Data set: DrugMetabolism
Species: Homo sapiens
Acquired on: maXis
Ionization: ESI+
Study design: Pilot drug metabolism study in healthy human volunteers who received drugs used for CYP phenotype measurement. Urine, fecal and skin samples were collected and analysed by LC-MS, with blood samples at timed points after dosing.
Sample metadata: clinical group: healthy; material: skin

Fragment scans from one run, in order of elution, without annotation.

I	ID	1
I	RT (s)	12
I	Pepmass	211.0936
Peak|Ion m/z|Int.
1|84.955|11
2|105.029|33
3|138.134|4
4|143.992|23
5|144.042|10
6|145.999|4
7|149.057|100
8|150.054|4
9|163.019|4
10|165.018|9
11|166.969|5
12|169.952|4
13|170.065|5
14|181.039|5
15|182.973|3
16|186.971|4
17|187.987|5
18|190.062|7
19|196.984|6
20|197.017|11
21|197.956|6
22|199.058|5
23|200.016|4
24|200.992|11
25|201.028|5
26|206.133|6
27|209.156|7

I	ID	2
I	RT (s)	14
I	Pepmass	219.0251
Peak|Ion m/z|Int.
1|83.993|2
2|90.973|5
3|144.005|2
4|147.014|8
5|148.998|3
6|156.029|3
7|156.964|3
8|159.011|4
9|164.974|3
10|170.996|3
11|173.008|2
12|177.006|9
13|181.040|3
14|183.004|2
15|187.037|3
16|191.037|12
17|192.015|4
18|192.047|4
19|195.014|3
20|195.149|2
21|200.042|13
22|200.972|2
23|201.057|4
24|201.078|3
25|203.057|2
26|208.043|3
27|209.047|25
28|219.025|100

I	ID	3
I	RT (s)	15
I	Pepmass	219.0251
Peak|Ion m/z|Int.
1|110.035|3
2|118.047|4
3|126.020|3
4|147.003|3
5|152.023|4
6|155.024|3
7|159.058|3
8|161.031|5
9|167.022|5
10|170.062|3
11|171.989|3
12|172.087|3
13|173.027|4
14|174.031|4
15|174.069|3
16|176.983|3
17|177.006|7
18|177.016|7
19|177.061|5
20|189.993|3
21|191.038|13
22|193.036|3
23|198.052|5
24|199.033|3
25|200.044|12
26|200.093|5
27|209.050|13
28|219.026|100

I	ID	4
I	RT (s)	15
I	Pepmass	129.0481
Peak|Ion m/z|Int.
1|84.038|10
2|84.072|2
3|96.077|2
4|112.081|1
5|119.012|2
6|121.039|1
7|129.048|100

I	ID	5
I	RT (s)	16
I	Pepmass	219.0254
Peak|Ion m/z|Int.
1|85.046|31
2|86.089|54
3|90.049|25
4|102.051|28
5|105.035|30
6|116.031|34
7|130.085|28
8|130.993|25
9|132.100|25
10|140.029|34
11|142.036|27
12|142.995|26
13|144.981|27
14|146.018|33
15|146.045|46
16|149.043|25
17|156.029|71
18|156.063|29
19|160.038|30
20|165.057|26
21|166.984|25
22|172.026|26
23|184.056|44
24|187.017|47
25|200.042|100
26|208.995|49
27|209.051|30
28|211.012|29

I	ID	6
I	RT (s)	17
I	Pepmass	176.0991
Peak|Ion m/z|Int.
1|84.082|4
2|88.033|9
3|112.071|8
4|113.014|4
5|113.065|17
6|114.050|4
7|115.082|3
8|116.016|4
9|116.067|10
10|127.006|4
11|128.021|6
12|130.095|7
13|132.024|3
14|133.096|6
15|133.895|3
16|134.011|3
17|137.024|10
18|145.035|7
19|146.023|7
20|153.034|4
21|155.047|4
22|158.094|5
23|159.073|100
24|160.077|3
25|163.032|4
26|164.030|5
27|171.020|4
28|176.096|32

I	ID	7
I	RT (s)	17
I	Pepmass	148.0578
Peak|Ion m/z|Int.
1|84.037|40
2|84.075|22
3|87.058|9
4|88.035|7
5|92.982|12
6|102.049|43
7|103.049|8
8|105.024|14
9|110.007|12
10|112.036|12
11|112.072|7
12|116.029|9
13|119.032|16
14|121.028|11
15|123.961|11
16|129.014|9
17|129.036|19
18|129.100|10
19|130.045|94
20|130.066|8
21|132.956|9
22|133.029|12
23|136.016|9
24|138.020|22
25|148.056|100

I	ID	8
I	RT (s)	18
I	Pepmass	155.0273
Peak|Ion m/z|Int.
1|75.003|11
2|91.024|8
3|91.034|15
4|99.038|9
5|100.022|8
6|101.013|21
7|101.989|8
8|110.066|31
9|113.007|9
10|113.958|17
11|114.024|17
12|117.011|13
13|118.025|10
14|119.014|27
15|120.025|11
16|126.052|9
17|128.018|100
18|131.972|11
19|135.029|16
20|136.034|11
21|136.903|14
22|137.026|18
23|138.049|8
24|140.022|13
25|143.020|10
26|146.995|19
27|149.005|11
28|155.028|42

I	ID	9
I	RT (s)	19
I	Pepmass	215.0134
Peak|Ion m/z|Int.
1|87.037|4
2|110.081|4
3|110.974|4
4|124.030|5
5|124.064|4
6|126.036|6
7|133.026|7
8|146.990|3
9|148.033|4
10|150.015|4
11|152.062|4
12|165.003|4
13|168.027|6
14|168.958|4
15|169.031|7
16|170.042|5
17|176.987|4
18|178.013|4
19|179.049|11
20|179.079|4
21|191.012|6
22|193.002|7
23|196.056|4
24|198.070|7
25|206.017|5
26|210.029|5
27|211.007|11
28|215.015|100

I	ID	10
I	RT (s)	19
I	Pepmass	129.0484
Peak|Ion m/z|Int.
1|83.001|5
2|84.039|47
3|100.989|6
4|101.011|10
5|110.057|4
6|110.970|6
7|111.004|4
8|113.013|3
9|129.048|100

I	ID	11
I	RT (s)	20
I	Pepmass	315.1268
Peak|Ion m/z|Int.
1|105.030|6
2|121.083|4
3|144.059|4
4|149.056|100
5|150.059|12
6|157.052|6
7|170.078|3
8|180.059|3
9|187.056|3
10|188.011|5
11|189.004|4
12|192.046|4
13|197.114|4
14|198.008|3
15|200.998|5
16|201.046|4
17|213.998|5
18|234.081|3
19|243.055|6
20|249.056|4
21|262.982|4
22|269.044|5
23|271.057|6
24|278.095|3
25|281.096|5
26|289.033|3
27|298.060|4
28|313.065|5

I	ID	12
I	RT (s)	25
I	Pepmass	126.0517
Peak|Ion m/z|Int.
1|84.953|10
2|97.008|4
3|98.023|3
4|98.977|4
5|99.038|4
6|108.039|4
7|109.059|5
8|110.025|3
9|126.050|100

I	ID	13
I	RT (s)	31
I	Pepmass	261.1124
Peak|Ion m/z|Int.
1|107.045|4
2|113.018|6
3|136.043|4
4|145.048|5
5|150.970|4
6|154.994|4
7|165.057|5
8|175.983|6
9|181.040|6
10|186.031|6
11|188.972|5
12|194.082|7
13|208.049|7
14|215.999|4
15|216.121|5
16|217.096|4
17|217.116|4
18|218.991|5
19|231.020|5
20|233.976|5
21|234.960|4
22|234.996|4
23|243.047|4
24|244.115|5
25|245.108|5
26|252.057|4
27|258.994|4
28|261.111|100

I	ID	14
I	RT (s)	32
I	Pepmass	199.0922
Peak|Ion m/z|Int.
1|122.058|6
2|126.100|11
3|132.074|6
4|137.053|9
5|138.957|5
6|139.037|11
7|143.099|6
8|151.037|8
9|158.972|6
10|163.036|15
11|163.059|7
12|174.963|8
13|176.010|6
14|181.081|5
15|191.021|22
16|199.091|100

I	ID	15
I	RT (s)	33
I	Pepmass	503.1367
Peak|Ion m/z|Int.
1|185.052|5
2|190.126|5
3|217.125|5
4|243.096|5
5|251.121|4
6|259.973|6
7|269.079|8
8|275.089|5
9|276.970|5
10|288.002|7
11|291.038|4
12|301.978|6
13|305.019|5
14|311.115|4
15|325.081|7
16|331.095|5
17|340.076|10
18|341.083|34
19|342.102|5
20|350.993|4
21|392.163|4
22|398.392|6
23|411.079|6
24|424.995|5
25|429.041|5
26|466.134|5
27|482.164|5
28|503.135|100

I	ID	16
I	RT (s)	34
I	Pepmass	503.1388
Peak|Ion m/z|Int.
1|85.009|3
2|169.006|4
3|181.049|3
4|185.046|4
5|188.132|3
6|205.013|3
7|233.076|10
8|242.010|5
9|252.055|4
10|257.045|3
11|261.118|3
12|265.053|3
13|309.065|3
14|325.084|10
15|327.043|5
16|331.109|4
17|334.052|4
18|335.064|3
19|336.069|4
20|338.077|5
21|340.081|7
22|341.081|18
23|341.119|3
24|342.088|8
25|403.171|3
26|407.002|3
27|461.188|4
28|503.136|100

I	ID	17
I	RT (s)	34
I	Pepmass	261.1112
Peak|Ion m/z|Int.
1|87.041|6
2|97.024|4
3|100.964|6
4|127.035|6
5|127.108|4
6|136.947|5
7|142.043|4
8|152.039|5
9|154.999|3
10|163.099|4
11|171.074|7
12|173.026|5
13|179.988|4
14|191.023|5
15|199.091|7
16|212.061|6
17|214.092|5
18|216.991|4
19|230.081|4
20|235.047|6
21|237.027|3
22|238.139|6
23|242.059|3
24|245.010|3
25|245.140|5
26|261.107|100

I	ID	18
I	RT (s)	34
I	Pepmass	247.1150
Peak|Ion m/z|Int.
1|97.026|6
2|101.019|11
3|106.063|5
4|115.080|10
5|118.088|13
6|129.051|5
7|136.951|6
8|141.061|5
9|145.012|4
10|147.076|4
11|161.013|7
12|163.071|6
13|169.126|6
14|172.983|5
15|173.008|4
16|173.120|4
17|176.969|5
18|183.998|7
19|186.073|6
20|193.029|6
21|195.060|7
22|201.079|7
23|220.099|5
24|223.037|5
25|226.043|9
26|231.090|10
27|235.045|11
28|247.113|100

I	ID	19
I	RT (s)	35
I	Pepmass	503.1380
Peak|Ion m/z|Int.
1|153.038|4
2|158.051|4
3|203.052|6
4|260.060|5
5|261.070|5
6|267.059|9
7|274.993|5
8|277.027|4
9|293.136|4
10|297.094|4
11|313.863|4
12|314.104|6
13|323.050|5
14|328.031|9
15|328.871|5
16|341.085|17
17|342.082|8
18|362.094|4
19|366.145|4
20|373.060|4
21|376.079|5
22|388.056|4
23|395.997|4
24|406.057|4
25|406.123|6
26|406.931|5
27|420.053|4
28|503.141|100

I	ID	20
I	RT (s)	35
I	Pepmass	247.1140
Peak|Ion m/z|Int.
1|89.021|50
2|101.099|58
3|118.080|62
4|133.101|58
5|142.997|55
6|175.990|55
7|176.115|65
8|184.092|100
9|188.983|80
10|190.027|73
11|203.046|95
12|205.007|93
13|207.017|50
14|210.049|65
15|217.066|70
16|223.009|65
17|223.032|75
18|228.085|40
19|229.038|53

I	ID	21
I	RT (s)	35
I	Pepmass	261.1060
Peak|Ion m/z|Int.
1|85.019|4
2|98.973|3
3|109.027|4
4|136.919|4
5|144.092|5
6|154.041|4
7|155.060|4
8|156.061|3
9|159.072|4
10|163.056|5
11|163.086|3
12|164.985|4
13|169.021|6
14|178.071|6
15|183.058|7
16|195.946|4
17|201.098|4
18|203.053|8
19|208.101|6
20|209.070|4
21|216.122|4
22|218.992|7
23|220.970|4
24|231.045|3
25|231.096|5
26|242.037|6
27|244.135|4
28|261.109|100

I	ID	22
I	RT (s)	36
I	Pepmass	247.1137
Peak|Ion m/z|Int.
1|84.950|5
2|85.040|5
3|97.062|5
4|116.980|5
5|130.046|11
6|144.102|4
7|153.026|6
8|163.041|6
9|170.032|7
10|185.098|5
11|187.034|5
12|191.024|5
13|195.025|4
14|197.086|5
15|200.080|4
16|210.082|7
17|223.030|4
18|228.088|5
19|229.069|3
20|230.134|4
21|239.045|4
22|242.991|5
23|247.115|100

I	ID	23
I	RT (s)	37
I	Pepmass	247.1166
Peak|Ion m/z|Int.
1|87.040|5
2|95.055|6
3|113.057|5
4|118.082|11
5|130.045|13
6|134.027|4
7|157.000|5
8|173.132|4
9|174.087|8
10|182.078|4
11|205.986|11
12|206.046|3
13|209.067|4
14|210.195|5
15|222.978|6
16|230.044|4
17|230.136|6
18|243.003|3
19|247.115|100

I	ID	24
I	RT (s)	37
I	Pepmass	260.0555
Peak|Ion m/z|Int.
1|83.042|94
2|84.954|52
3|123.074|58
4|157.085|54
5|161.008|100
6|185.131|56
7|195.145|37
8|196.034|60
9|201.006|58
10|203.055|35
11|207.053|58
12|210.013|52
13|215.102|33
14|219.017|46
15|219.046|46
16|233.042|50
17|248.093|38
18|249.062|38
19|254.984|35
20|255.014|48

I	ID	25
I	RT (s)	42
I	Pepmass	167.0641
Peak|Ion m/z|Int.
1|84.955|5
2|120.076|100
3|121.079|26
4|131.046|9
5|131.078|4
6|142.973|5
7|148.070|5
8|149.055|8
9|167.066|37

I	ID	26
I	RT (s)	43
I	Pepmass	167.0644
Peak|Ion m/z|Int.
1|84.953|21
2|97.025|9
3|106.032|7
4|107.083|16
5|111.050|10
6|120.076|53
7|121.059|6
8|121.077|29
9|125.984|17
10|126.985|7
11|140.030|7
12|152.027|9
13|154.033|9
14|162.000|6
15|164.028|11
16|167.066|100

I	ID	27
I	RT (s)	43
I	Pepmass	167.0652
Peak|Ion m/z|Int.
1|84.954|16
2|97.061|11
3|97.989|6
4|105.028|13
5|108.038|10
6|118.002|8
7|120.076|44
8|123.079|8
9|125.985|20
10|127.034|6
11|131.047|5
12|132.013|7
13|141.062|9
14|143.995|9
15|151.035|6
16|167.066|100

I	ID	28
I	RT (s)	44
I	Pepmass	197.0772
Peak|Ion m/z|Int.
1|135.001|8
2|154.935|6
3|160.989|6
4|165.054|7
5|168.066|6
6|174.970|7
7|176.014|5
8|179.073|6
9|179.116|7
10|180.064|8
11|186.099|7
12|188.968|7
13|190.970|7
14|197.075|100

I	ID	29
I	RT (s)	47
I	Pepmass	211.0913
Peak|Ion m/z|Int.
1|87.033|7
2|98.978|7
3|105.029|21
4|116.994|4
5|121.061|4
6|123.042|4
7|144.957|3
8|146.000|5
9|149.056|100
10|150.059|12
11|159.045|5
12|164.069|3
13|167.147|5
14|172.070|4
15|179.991|5
16|181.084|9
17|182.117|4
18|183.973|4
19|190.943|4
20|191.084|6
21|192.020|4
22|211.094|19

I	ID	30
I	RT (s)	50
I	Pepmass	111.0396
Peak|Ion m/z|Int.
1|86.992|5
2|96.005|10
3|98.015|5
4|99.014|4
5|111.039|100

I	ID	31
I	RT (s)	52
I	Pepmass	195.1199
Peak|Ion m/z|Int.
1|89.053|41
2|133.081|19
3|134.082|8
4|135.041|5
5|137.063|10
6|150.070|5
7|152.036|12
8|153.044|7
9|163.068|9
10|170.100|7
11|176.954|8
12|195.119|100

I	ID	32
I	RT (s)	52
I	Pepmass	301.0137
Peak|Ion m/z|Int.
1|122.020|6
2|147.039|8
3|151.036|8
4|157.082|24
5|169.042|5
6|180.987|8
7|181.061|13
8|185.943|7
9|186.085|37
10|204.032|9
11|217.119|6
12|220.874|9
13|221.058|100
14|222.050|8
15|223.061|6
16|227.015|6
17|239.114|6
18|241.097|6
19|251.075|8
20|254.005|6
21|257.084|9
22|283.042|8
23|292.970|7
24|299.125|9

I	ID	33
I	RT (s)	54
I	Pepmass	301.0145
Peak|Ion m/z|Int.
1|91.046|4
2|150.059|4
3|151.032|4
4|157.047|5
5|157.083|8
6|165.038|4
7|167.027|3
8|169.998|4
9|185.083|8
10|186.084|16
11|187.138|4
12|189.036|4
13|206.955|4
14|212.042|5
15|219.044|4
16|221.056|100
17|222.060|10
18|223.055|18
19|239.040|4
20|242.060|3
21|254.073|5
22|264.115|4
23|275.019|5
24|275.999|5
25|276.994|4
26|281.063|5
27|283.077|4
28|301.011|20

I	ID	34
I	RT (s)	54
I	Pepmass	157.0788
Peak|Ion m/z|Int.
1|89.929|5
2|106.990|6
3|109.037|6
4|112.034|6
5|112.070|5
6|115.998|5
7|116.962|5
8|124.997|13
9|136.931|5
10|137.024|9
11|139.035|7
12|139.074|11
13|144.973|4
14|154.021|7
15|157.080|100

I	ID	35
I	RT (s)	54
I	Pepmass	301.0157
Peak|Ion m/z|Int.
1|115.063|4
2|139.068|3
3|155.134|4
4|167.065|6
5|185.084|5
6|186.086|23
7|194.974|4
8|201.031|4
9|204.028|5
10|219.025|4
11|221.058|100
12|222.065|12
13|223.054|22
14|228.998|4
15|239.087|7
16|258.251|3
17|282.991|4
18|301.015|15

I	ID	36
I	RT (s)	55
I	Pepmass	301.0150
Peak|Ion m/z|Int.
1|128.104|3
2|157.081|3
3|164.076|4
4|185.080|7
5|186.085|16
6|221.058|100
7|222.059|7
8|223.055|12
9|267.040|3
10|301.015|18

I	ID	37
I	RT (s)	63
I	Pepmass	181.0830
Peak|Ion m/z|Int.
1|105.031|32
2|106.937|28
3|113.964|24
4|114.095|28
5|119.078|24
6|135.097|25
7|141.954|100
8|151.063|36
9|158.076|38
10|159.820|17
11|159.969|91
12|160.002|22
13|163.937|25
14|165.090|25
15|166.885|22

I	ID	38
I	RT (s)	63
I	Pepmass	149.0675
Peak|Ion m/z|Int.
1|105.031|91
2|117.035|29
3|117.139|56
4|122.010|30
5|123.035|39
6|126.042|100
7|130.954|24
8|131.999|33
9|133.048|41
10|134.038|53
11|135.052|27
12|146.049|32

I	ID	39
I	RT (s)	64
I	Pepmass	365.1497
Peak|Ion m/z|Int.
1|115.027|15
2|138.032|18
3|141.086|19
4|146.973|22
5|150.981|16
6|151.101|20
7|157.085|42
8|197.072|14
9|201.047|20
10|221.058|26
11|233.077|100
12|244.070|16
13|259.128|25
14|277.177|15
15|279.103|29
16|280.931|14
17|287.253|20
18|295.193|16
19|303.105|21
20|307.107|19
21|318.996|16
22|319.851|20
23|323.043|17
24|323.069|23
25|339.098|18
26|346.099|18
27|347.043|19
28|363.169|17

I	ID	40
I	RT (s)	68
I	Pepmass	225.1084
Peak|Ion m/z|Int.
1|99.039|5
2|127.072|4
3|139.028|4
4|139.106|6
5|141.956|3
6|149.105|4
7|149.132|4
8|165.015|4
9|165.109|5
10|169.038|3
11|176.069|4
12|183.027|4
13|183.124|5
14|189.057|6
15|190.959|4
16|200.945|3
17|206.048|3
18|206.077|8
19|207.101|5
20|208.057|6
21|225.109|100

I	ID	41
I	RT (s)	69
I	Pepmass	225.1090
Peak|Ion m/z|Int.
1|113.960|6
2|131.045|8
3|133.095|7
4|162.938|9
5|165.052|6
6|179.127|6
7|180.946|7
8|181.100|5
9|183.120|7
10|184.948|6
11|202.985|5
12|203.936|11
13|206.074|12
14|207.071|11
15|209.172|5
16|210.138|10
17|223.091|7
18|225.107|100

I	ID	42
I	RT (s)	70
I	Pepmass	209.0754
Peak|Ion m/z|Int.
1|105.029|25
2|144.077|7
3|149.057|93
4|151.063|5
5|169.075|14
6|170.030|13
7|174.011|11
8|180.104|7
9|181.077|7
10|183.092|10
11|186.052|8
12|197.013|7
13|207.062|10
14|209.076|100

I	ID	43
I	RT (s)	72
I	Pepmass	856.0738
Peak|Ion m/z|Int.
1|233.076|100
2|234.072|12
3|235.054|72
4|235.996|6
5|237.074|6
6|261.108|7
7|267.151|6
8|338.125|8
9|357.940|6
10|462.007|5
11|468.146|9
12|483.455|7
13|505.930|6
14|527.077|7
15|532.910|5
16|560.815|5
17|563.497|6
18|604.921|5
19|612.079|6
20|629.789|8
21|641.526|6
22|643.998|19
23|645.034|5
24|681.377|5
25|705.746|7
26|708.058|7
27|732.792|9
28|786.903|6

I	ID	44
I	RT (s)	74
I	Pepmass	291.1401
Peak|Ion m/z|Int.
1|136.075|5
2|139.036|7
3|161.053|10
4|162.066|8
5|172.996|7
6|179.069|19
7|191.028|7
8|219.052|6
9|229.057|9
10|233.081|8
11|262.012|7
12|291.142|100

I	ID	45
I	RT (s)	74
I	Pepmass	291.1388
Peak|Ion m/z|Int.
1|90.049|5
2|131.948|7
3|161.060|10
4|173.070|9
5|179.066|13
6|190.087|5
7|200.069|6
8|201.028|5
9|226.150|6
10|227.038|6
11|232.921|5
12|233.076|14
13|245.055|4
14|250.935|7
15|251.082|7
16|257.005|5
17|260.063|6
18|264.955|8
19|275.049|4
20|276.230|6
21|289.251|4
22|291.142|100

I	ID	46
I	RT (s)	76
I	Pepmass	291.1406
Peak|Ion m/z|Int.
1|91.049|4
2|161.062|8
3|175.021|5
4|176.029|4
5|179.065|18
6|186.942|9
7|190.965|5
8|197.065|7
9|218.012|4
10|228.003|6
11|233.074|11
12|235.055|5
13|244.978|6
14|249.072|6
15|255.127|5
16|261.034|6
17|264.042|5
18|271.048|6
19|272.052|5
20|286.021|5
21|291.141|100

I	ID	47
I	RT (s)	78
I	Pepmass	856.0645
Peak|Ion m/z|Int.
1|164.909|3
2|227.075|3
3|233.029|4
4|233.078|47
5|234.098|3
6|235.058|100
7|236.059|7
8|337.115|4
9|369.103|4
10|477.014|3
11|583.853|3
12|621.993|5
13|637.037|3
14|642.903|4
15|644.007|32
16|645.025|11
17|651.597|4
18|679.019|3
19|681.304|4

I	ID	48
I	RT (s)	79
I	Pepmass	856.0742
Peak|Ion m/z|Int.
1|142.939|3
2|233.076|45
3|234.081|14
4|235.057|100
5|236.060|7
6|239.085|3
7|463.099|5
8|540.758|4
9|558.416|3
10|606.450|3
11|632.517|4
12|644.009|34
13|644.998|6
14|648.169|3
15|664.392|3
16|687.790|3

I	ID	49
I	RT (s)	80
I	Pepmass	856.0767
Peak|Ion m/z|Int.
1|140.063|8
2|207.051|5
3|221.073|7
4|233.077|59
5|234.075|12
6|235.058|100
7|236.055|22
8|261.110|13
9|319.070|6
10|337.032|13
11|355.073|5
12|432.849|7
13|475.053|5
14|497.922|5
15|504.431|7
16|507.998|8
17|514.008|7
18|524.971|6
19|527.539|7
20|550.069|6
21|555.933|6
22|578.984|5
23|626.955|9
24|644.010|59
25|659.979|6
26|723.914|6
27|803.073|6
28|833.974|5

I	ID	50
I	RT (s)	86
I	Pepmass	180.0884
Peak|Ion m/z|Int.
1|99.036|6
2|125.090|8
3|127.046|8
4|133.060|7
5|135.061|6
6|141.019|8
7|143.089|9
8|144.059|7
9|149.010|5
10|162.074|8
11|163.082|7
12|167.065|11
13|171.084|100
14|180.087|88

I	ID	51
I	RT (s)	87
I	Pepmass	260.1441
Peak|Ion m/z|Int.
1|86.084|8
2|129.961|10
3|132.097|7
4|142.970|5
5|143.102|55
6|144.105|5
7|153.068|9
8|171.085|15
9|177.044|5
10|180.087|100
11|181.090|19
12|187.035|7
13|189.992|8
14|217.046|5
15|217.098|5
16|219.062|6
17|225.122|5
18|241.059|7
19|244.044|7
